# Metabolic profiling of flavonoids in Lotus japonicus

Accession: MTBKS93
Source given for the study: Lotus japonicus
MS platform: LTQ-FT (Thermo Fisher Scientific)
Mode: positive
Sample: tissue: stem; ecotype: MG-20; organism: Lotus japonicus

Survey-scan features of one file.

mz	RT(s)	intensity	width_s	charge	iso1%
308.0004	998	1.0e4	6	-	-
390.6389	998	1.0e4	6	2	27
309.9975	998	9.9e3	21	1	19
265.1391	998	9.6e3	6	-	-
482.9809	998	9.2e3	12	-	-
517.2001	998	8.8e3	7	-	-
404.6202	998	7.4e3	6	-	-
403.6206	999	9.9e3	7	2	37
398.6250	999	8.5e3	8	-	-
522.1776	999	7.6e3	5	-	-
401.0540	1000	9.4e3	9	-	-
249.2058	1004	1.4e4	20	-	-
308.0004	1011	1.1e4	21	-	-
309.9974	1012	9.9e3	19	-	-
376.0378	1014	1.7e4	13	1	17
271.1877	1014	9.7e3	7	-	-
235.1803	1017	1.3e4	40	-	-
360.1758	1026	2.2e4	7	-	-
308.0004	1031	1.0e4	7	1	18
235.1802	1035	1.2e4	13	1	14
249.2058	1041	1.6e4	35	1	13
374.1080	1048	2.0e4	11	1	15
308.0003	1048	9.8e3	19	-	-
235.1803	1054	1.5e4	14	-	-
309.9975	1058	1.0e4	15	-	-
309.9974	1066	8.9e3	11	-	-
308.0004	1069	9.9e3	9	-	-
308.0002	1074	1.1e4	4	-	-
235.1803	1076	1.4e4	20	-	-
249.2058	1077	1.6e4	16	1	17
271.1878	1078	1.3e4	92	-	-
309.9975	1082	1.1e4	26	-	-
308.0004	1082	1.1e4	23	-	-
439.1920	1085	8.7e3	11	-	-
370.0473	1085	7.6e3	10	-	-
376.0379	1086	1.9e4	78	-	-
325.0890	1086	7.9e3	5	-	-
320.1338	1090	7.6e3	10	-	-
411.0263	1090	7.3e3	10	-	-
249.2058	1091	1.3e4	9	-	-
672.1325	1096	1.0e4	50	1	30
639.0893	1099	1.9e4	8	1	33
674.1299	1099	1.4e4	26	-	-
397.0105	1099	1.2e4	12	-	-
631.0950	1099	1.2e4	8	1	18
452.1073	1099	8.4e3	8	2	39
677.0628	1099	7.9e3	7	-	-
299.5793	1100	1.1e4	10	2	31
309.9973	1100	1.1e4	5	-	-
643.0846	1100	9.4e3	7	-	-
818.9810	1102	2.0e4	43	-	-
235.1802	1102	1.3e4	13	-	-
308.0004	1102	1.1e4	25	-	-
817.9876	1102	9.4e3	45	-	-
552.1424	1105	1.3e4	10	1	24
815.9904	1109	9.3e3	45	-	-
304.6405	1110	7.3e3	58	-	-
414.2848	1111	1.1e4	14	1	24
271.1877	1118	1.2e4	15	-	-
587.2442	1124	1.3e4	10	1	30
323.0871	1125	7.7e3	6	-	-
439.1852	1126	7.9e3	5	1	23
249.2058	1127	1.5e4	32	-	-
530.0842	1128	1.1e4	11	-	-
235.1803	1129	1.4e4	33	-	-
376.0379	1130	1.8e4	30	-	-
309.9974	1131	1.1e4	30	-	-
376.0378	1136	1.9e4	15	-	-
249.2058	1138	1.4e4	10	-	-
235.1802	1139	1.5e4	6	1	20
308.0003	1139	1.1e4	17	-	-
249.2057	1144	1.5e4	6	-	-
282.0943	1144	1.3e4	3	-	-
818.9809	1145	2.5e4	8	1	35
372.0265	1145	8.3e3	6	-	-
817.9875	1146	1.4e4	10	-	-
309.9974	1146	1.2e4	17	-	-
484.0788	1147	1.7e4	17	-	-
480.9835	1148	2.1e4	29	-	-
482.9809	1148	9.1e3	29	-	-
420.6162	1149	1.3e4	5	-	-
572.1294	1150	1.6e4	16	-	-
486.0757	1150	9.4e3	18	-	-
552.6742	1151	2.9e4	13	-	-
543.1761	1151	1.1e4	15	-	-
546.1672	1151	1.1e4	9	2	58
446.1234	1151	8.1e3	15	-	-
545.6797	1151	7.7e3	7	-	-
308.0003	1152	1.2e4	7	-	-
372.0273	1152	1.1e4	13	-	-
275.0876	1152	9.5e3	11	-	-
603.1701	1152	8.3e3	17	-	-
292.0676	1152	7.7e3	7	-	-
405.2077	1152	7.6e3	39	-	-
550.1644	1153	2.2e4	12	2	53
581.1392	1153	2.1e4	12	-	-
538.1815	1153	1.6e4	11	2	46
680.7250	1153	1.1e4	11	-	-
275.0890	1153	8.9e3	6	-	-
563.1824	1154	1.7e4	15	1	27
291.0693	1154	1.3e4	10	-	-
421.6147	1154	9.5e3	10	-	-
622.1985	1154	7.9e3	11	-	-
552.1617	1154	7.6e3	10	2	57
536.2447	1155	2.6e4	11	1	31
378.0349	1155	2.4e4	196	1	18
376.0378	1155	2.2e4	11	-	-
679.7275	1155	1.7e4	10	2	71
581.1322	1155	1.2e4	13	1	29
675.7300	1155	1.2e4	6	2	41
609.1139	1155	7.5e3	6	-	-
269.0959	1155	7.4e3	11	-	-
260.1127	1155	7.3e3	10	-	-
667.7442	1156	3.1e4	11	2	57
368.0316	1156	2.8e4	23	1	18
617.1081	1156	2.6e4	15	-	-
619.1052	1156	2.2e4	15	1	25
627.1368	1156	2.1e4	15	-	-
541.1900	1156	1.6e4	12	-	-
629.1339	1156	9.5e3	13	-	-
681.2265	1156	7.8e3	10	2	85
429.2092	1156	8.7e3	12	-	-
279.0861	1156	7.7e3	10	-	-
308.0004	1158	1.3e4	22	-	-
370.0285	1159	1.6e4	22	-	-
609.2672	1159	1.3e4	466	-	-
235.1802	1160	1.6e4	7	-	-
355.1499	1161	1.0e4	9	-	-
812.9894	1163	2.2e4	11	1	27
304.6404	1164	8.8e3	72	2	20
376.0378	1165	2.1e4	32	-	-
1126.6853	1165	7.7e3	207	-	-
540.6119	1165	7.7e3	26	3	69
235.1803	1167	1.4e4	15	-	-
249.2058	1170	1.6e4	27	-	-
674.1299	1170	1.1e4	20	-	-
309.9974	1174	1.1e4	10	-	-
672.1324	1175	7.8e3	23	-	-
271.1878	1176	1.4e4	23	1	14
1125.6822	1179	2.4e4	266	-	-
309.9974	1179	1.2e4	8	1	26
818.9808	1181	3.0e4	6	1	28
812.9894	1181	2.1e4	6	1	21
502.2504	1181	1.6e4	11	-	-
260.1122	1181	1.5e4	3	-	-
368.0316	1182	2.2e4	9	-	-
478.9861	1182	1.7e4	7	-	-
370.0285	1182	1.3e4	8	-	-
541.1367	1182	7.9e3	8	-	-
372.0272	1182	7.6e3	8	-	-
249.2059	1183	1.6e4	13	-	-
279.0859	1183	9.0e3	5	-	-
603.1697	1183	8.8e3	9	-	-
278.1423	1183	8.7e3	5	-	-
422.6126	1184	1.1e4	4	-	-
581.1318	1185	2.0e4	19	1	39
551.1623	1185	1.7e4	4	2	63
292.0678	1185	1.5e4	9	-	-
573.1378	1185	1.0e4	15	-	-
667.7439	1185	9.6e3	18	-	-
1119.7239	1185	8.8e3	96	1	40
405.2072	1185	8.3e3	24	-	-
519.2087	1186	1.9e4	5	-	-
627.1373	1186	8.3e3	13	-	-
269.0949	1187	1.8e4	15	2	29
553.1757	1187	1.7e4	17	-	-
492.1460	1187	7.8e3	6	-	-
408.6327	1188	2.1e4	6	-	-
287.0722	1188	1.1e4	4	-	-
415.6273	1188	1.1e4	11	-	-
551.1808	1189	2.7e4	16	-	-
269.0960	1189	2.6e4	19	2	20
416.6194	1189	2.1e4	16	-	-
547.1806	1189	2.0e4	8	2	58
210.8089	1189	1.0e4	18	-	-
358.0020	1189	8.0e3	12	-	-
811.9181	1190	1.8e4	26	-	-
293.0687	1190	1.3e4	7	-	-
210.8101	1190	1.2e4	16	-	-
275.5852	1190	8.3e3	8	-	-
545.6738	1191	2.5e4	12	-	-
531.1970	1191	2.4e4	13	-	-
259.6092	1191	2.0e4	10	-	-
270.6002	1191	1.6e4	19	-	-
422.1592	1191	1.6e4	6	-	-
675.7303	1191	1.4e4	7	-	-
269.3468	1191	1.3e4	18	-	-
208.3131	1191	9.6e3	16	-	-
660.7495	1191	8.6e3	16	-	-
204.3193	1191	7.6e3	14	-	-
551.1623	1192	2.9e4	13	1	51
572.1294	1192	2.3e4	20	-	-
422.6139	1192	2.2e4	11	-	-
679.7276	1192	2.0e4	12	2	82
279.0861	1192	1.8e4	10	-	-
539.6957	1192	1.8e4	11	-	-
621.6984	1192	1.6e4	13	-	-
416.1263	1192	1.6e4	16	-	-
275.5869	1192	1.3e4	17	2	56
549.6751	1192	1.1e4	10	-	-
273.0891	1192	1.1e4	10	-	-
287.0723	1192	1.1e4	12	-	-
259.6071	1192	9.5e3	9	-	-
439.1917	1192	8.8e3	6	-	-
354.0506	1192	7.7e3	7	-	-
409.1344	1192	7.5e3	17	-	-
619.1050	1193	3.1e4	19	1	33
421.6147	1193	3.0e4	18	2	48
269.0973	1193	2.0e4	11	-	-
259.6101	1193	1.6e4	9	-	-
298.0684	1193	9.7e3	15	-	-
359.9999	1193	7.4e3	22	-	-
210.3110	1193	2.7e4	16	2	41
275.0877	1193	2.4e4	15	2	41
538.6833	1193	2.3e4	18	2	36
210.3119	1193	2.3e4	12	-	-
210.3097	1193	1.4e4	17	-	-
270.6014	1193	1.4e4	6	-	-
275.0853	1193	1.3e4	15	2	51
275.3384	1193	1.3e4	12	-	-
275.3398	1193	9.5e3	15	-	-
208.3123	1193	9.1e3	18	-	-
211.0610	1193	7.5e3	13	-	-
621.1975	1194	1.5e4	15	-	-
293.0668	1194	1.5e4	7	-	-
309.9973	1194	1.4e4	5	-	-
492.6460	1194	1.3e4	17	-	-
530.2034	1194	1.2e4	14	-	-
810.8927	1194	1.1e4	22	-	-
273.0900	1194	8.9e3	11	-	-
269.3447	1194	8.6e3	15	-	-
405.4583	1194	7.6e3	21	-	-
358.0030	1194	7.3e3	13	-	-
617.1081	1195	3.1e4	21	-	-
421.1176	1195	1.9e4	12	-	-
420.1225	1195	1.5e4	14	-	-
417.1208	1195	1.1e4	16	-	-
531.6985	1195	9.4e3	14	-	-
270.5977	1195	8.8e3	18	-	-
552.6634	1195	8.6e3	14	2	46
538.1744	1195	8.0e3	19	-	-
417.6250	1196	1.6e4	16	-	-
279.0861	1196	1.1e4	7	-	-
211.3100	1196	9.9e3	14	-	-
543.1761	1197	2.7e4	22	-	-
547.1807	1197	2.2e4	11	-	-
621.1033	1197	1.6e4	10	-	-
235.1802	1197	1.4e4	7	-	-
423.1153	1197	9.4e3	18	-	-
210.8113	1197	8.9e3	6	-	-
211.3111	1197	8.1e3	15	-	-
292.0677	1198	1.9e4	16	-	-
376.0378	1199	2.1e4	57	-	-
304.6411	1199	8.7e3	11	-	-
603.1705	1199	8.1e3	8	-	-
249.2059	1200	1.4e4	11	-	-
309.9973	1200	1.2e4	6	-	-
573.1380	1201	1.2e4	10	-	-
271.1875	1201	9.0e3	3	-	-
453.5768	1201	7.8e3	6	-	-
368.0316	1203	2.3e4	11	-	-
283.0981	1203	1.1e4	6	-	-
372.0273	1203	7.6e3	10	-	-
309.9974	1204	1.4e4	32	-	-
355.1495	1204	1.3e4	6	-	-
468.1408	1204	1.1e4	5	-	-
482.9808	1204	9.1e3	14	-	-
235.1802	1205	1.7e4	13	-	-
370.0286	1205	1.2e4	13	-	-
676.1680	1205	7.6e3	7	-	-
818.9809	1206	2.6e4	9	1	33
812.9896	1206	1.9e4	10	1	34
378.0349	1207	2.5e4	81	-	-
546.2766	1208	1.1e4	9	-	-
308.0004	1211	1.4e4	40	-	-
235.1802	1215	1.5e4	4	-	-
492.1834	1216	1.3e4	8	1	26
249.2058	1217	1.4e4	13	-	-
277.1392	1218	8.4e3	38	1	13
235.1803	1220	1.7e4	31	-	-
441.2077	1222	1.2e4	9	1	26
249.2057	1224	1.6e4	6	-	-
260.1126	1225	1.7e4	9	-	-
271.1878	1226	1.6e4	26	-	-
260.1127	1237	1.5e4	35	-	-
271.1877	1239	1.5e4	17	-	-
355.0998	1240	8.2e3	11	-	-
309.9975	1241	1.1e4	9	-	-
249.2058	1247	1.6e4	21	1	20
271.1877	1247	1.5e4	8	-	-
308.0004	1248	1.3e4	14	-	-
450.1603	1248	8.9e3	10	-	-
541.0526	1249	1.9e4	10	1	22
545.0483	1249	8.3e3	9	-	-
598.1972	1249	8.2e3	11	-	-
533.0584	1249	7.3e3	9	-	-
309.9975	1252	1.2e4	14	-	-
308.0004	1252	1.2e4	11	-	-
235.1802	1253	1.6e4	10	-	-
637.0286	1254	9.0e3	22	-	-
308.0003	1262	1.0e4	11	-	-
309.9974	1263	1.3e4	23	-	-
235.1802	1268	1.7e4	28	1	20
380.0320	1269	7.9e3	135	-	-
271.1878	1279	1.7e4	62	-	-
723.1104	1283	1.9e4	7	1	39
439.0211	1283	1.9e4	10	1	18
353.0841	1283	1.5e4	9	1	19
308.0004	1283	1.2e4	18	-	-
415.0545	1283	7.9e3	8	-	-
443.0167	1283	7.6e3	9	-	-
249.2058	1284	1.8e4	35	-	-
348.1288	1285	9.7e3	9	-	-
431.0268	1285	8.8e3	10	-	-
444.1474	1286	1.6e4	8	-	-
439.1920	1286	1.4e4	9	1	19
309.9974	1288	1.4e4	15	-	-
855.1526	1289	8.3e3	8	-	-
609.2672	1291	1.1e4	71	-	-
571.0633	1292	2.8e4	9	1	22
575.0589	1292	1.1e4	10	1	21
304.6405	1293	7.4e3	101	-	-
376.0379	1294	2.1e4	53	-	-
235.1803	1295	1.5e4	27	-	-
308.0004	1304	1.3e4	18	-	-
378.0349	1305	2.2e4	69	-	-
249.2058	1306	1.7e4	15	-	-
376.0378	1312	2.0e4	20	-	-
235.1802	1315	1.5e4	6	1	22
309.9975	1317	1.1e4	17	-	-
271.1877	1324	1.8e4	17	1	15
249.2058	1326	1.9e4	26	1	17
309.9974	1332	1.1e4	16	-	-
235.1803	1334	1.6e4	18	-	-
674.1299	1339	1.1e4	97	-	-
672.1324	1339	8.8e3	27	-	-
370.2950	1341	1.5e4	13	1	27
235.1802	1341	1.2e4	4	1	22
271.1876	1346	1.2e4	4	-	-
309.9974	1348	1.1e4	8	-	-
249.2058	1349	1.5e4	14	-	-
271.1877	1353	1.5e4	12	-	-
235.1803	1354	1.4e4	24	1	22
308.0004	1356	1.3e4	47	1	21
408.4921	1360	8.4e3	4	1	35
413.0708	1361	1.9e4	27	-	-
370.0473	1361	9.5e3	13	-	-
573.2499	1362	2.2e4	10	1	27
607.2020	1362	1.5e4	10	-	-
578.2049	1362	1.1e4	10	-	-
304.6405	1362	8.5e3	66	-	-
249.2058	1363	2.0e4	10	-	-
309.9975	1363	1.6e4	10	1	22
570.6930	1363	1.1e4	8	2	77
411.6567	1363	8.4e3	4	-	-
689.2704	1363	7.5e3	6	-	-
308.0005	1364	1.4e4	22	-	-
415.0695	1364	1.3e4	10	-	-
405.2077	1365	8.6e3	121	-	-
376.0379	1366	2.5e4	43	1	21
808.3283	1366	1.8e4	16	1	42
687.2666	1366	1.4e4	11	-	-
424.6372	1366	1.3e4	6	2	43
589.1586	1366	1.3e4	12	-	-
419.6417	1366	1.1e4	9	-	-
277.3524	1366	1.1e4	14	-	-
261.6239	1366	1.0e4	13	-	-
304.6405	1366	9.7e3	177	2	27
633.1651	1366	9.2e3	12	-	-
414.1370	1366	9.2e3	11	-	-
803.3440	1366	8.9e3	9	2	88
277.8523	1366	8.3e3	5	-	-
623.1743	1366	8.2e3	17	-	-
587.2195	1366	7.8e3	7	-	-
271.1111	1367	2.3e4	11	-	-
211.8225	1367	1.1e4	17	-	-
672.7677	1367	1.1e4	15	2	60
419.1498	1367	1.0e4	15	-	-
271.3620	1367	8.5e3	9	-	-
626.2301	1368	2.9e4	13	2	41
567.2138	1368	2.9e4	17	1	27
577.1697	1368	2.4e4	15	-	-
549.2115	1368	2.1e4	14	-	-
609.2672	1368	1.8e4	63	-	-
277.6005	1368	1.3e4	14	-	-
275.1063	1368	1.2e4	7	-	-
271.1092	1368	1.2e4	6	2	27
275.1024	1368	9.8e3	13	-	-
675.1894	1368	9.3e3	15	-	-
336.3922	1368	8.8e3	10	-	-
394.0761	1368	7.8e3	11	-	-
621.1396	1369	2.6e4	17	-	-
419.6426	1369	1.3e4	10	-	-
211.8233	1369	1.2e4	10	-	-
425.6369	1369	9.1e3	5	2	37
423.1459	1369	8.7e3	10	-	-
275.3557	1369	8.2e3	14	-	-
617.1726	1369	7.5e3	10	-	-
585.1632	1370	2.6e4	14	-	-
271.1119	1370	2.1e4	9	-	-
